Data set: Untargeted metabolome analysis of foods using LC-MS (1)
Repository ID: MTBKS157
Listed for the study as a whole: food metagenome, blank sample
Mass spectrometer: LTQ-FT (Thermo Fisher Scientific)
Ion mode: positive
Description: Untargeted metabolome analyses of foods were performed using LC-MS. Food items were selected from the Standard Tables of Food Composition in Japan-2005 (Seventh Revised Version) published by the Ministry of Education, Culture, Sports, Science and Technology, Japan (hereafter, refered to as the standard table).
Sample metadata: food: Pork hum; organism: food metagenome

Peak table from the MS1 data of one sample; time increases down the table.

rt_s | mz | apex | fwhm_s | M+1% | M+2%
2904 | 1051.357 | 8.8e4 | 15 | - | -
2904 | 1181.774 | 8.7e4 | 16 | 107 | -
2904 | 1305.629 | 6.5e4 | 11 | - | -
2906 | 936.854 | 2.0e5 | 18 | - | -
2906 | 1406.115 | 1.3e5 | 18 | - | -
2906 | 1419.587 | 1.3e5 | 15 | - | -
2906 | 1122.642 | 1.2e5 | 15 | - | -
2906 | 1419.988 | 1.2e5 | 8 | - | -
2906 | 1017.560 | 9.2e4 | 16 | 157 | -
2906 | 1183.321 | 6.7e4 | 12 | - | -
2906 | 977.653 | 5.2e4 | 15 | - | -
2907 | 1057.072 | 1.6e5 | 13 | - | -
2907 | 1142.253 | 1.4e5 | 25 | - | -
2907 | 1010.034 | 1.1e5 | 18 | 93 | -
2907 | 1056.944 | 9.7e4 | 12 | - | -
2907 | 1015.732 | 9.0e4 | 15 | - | -
2907 | 1124.940 | 7.0e4 | 13 | - | -
2907 | 1234.047 | 6.6e4 | 15 | - | -
2907 | 982.866 | 6.3e4 | 17 | - | -
2907 | 1256.840 | 5.3e4 | 17 | - | -
2909 | 843.771 | 1.8e5 | 25 | - | -
2909 | 831.547 | 1.4e5 | 20 | - | -
2910 | 1053.567 | 1.3e5 | 7 | - | -
2910 | 1010.284 | 1.2e5 | 18 | - | -
2910 | 1419.385 | 1.1e5 | 18 | - | -
2910 | 1447.652 | 1.1e5 | 15 | - | -
2910 | 981.796 | 1.0e5 | 11 | - | -
2910 | 1158.120 | 7.7e4 | 27 | - | -
2910 | 1256.985 | 7.5e4 | 26 | - | -
2912 | 1051.024 | 1.4e5 | 29 | - | -
2914 | 638.317 | 1.2e5 | 14 | 65 | -
2914 | 921.497 | 7.2e4 | 12 | 98 | -
2916 | 1054.632 | 9.7e4 | 28 | - | -
2916 | 980.799 | 8.8e4 | 17 | - | -
2916 | 1053.659 | 8.4e4 | 41 | - | -
2916 | 980.731 | 8.4e4 | 9 | - | -
2917 | 1164.883 | 8.3e4 | 12 | - | -
2917 | 1131.459 | 7.7e4 | 31 | - | -
2917 | 1124.609 | 7.3e4 | 19 | - | -
2917 | 1165.131 | 6.4e4 | 9 | - | -
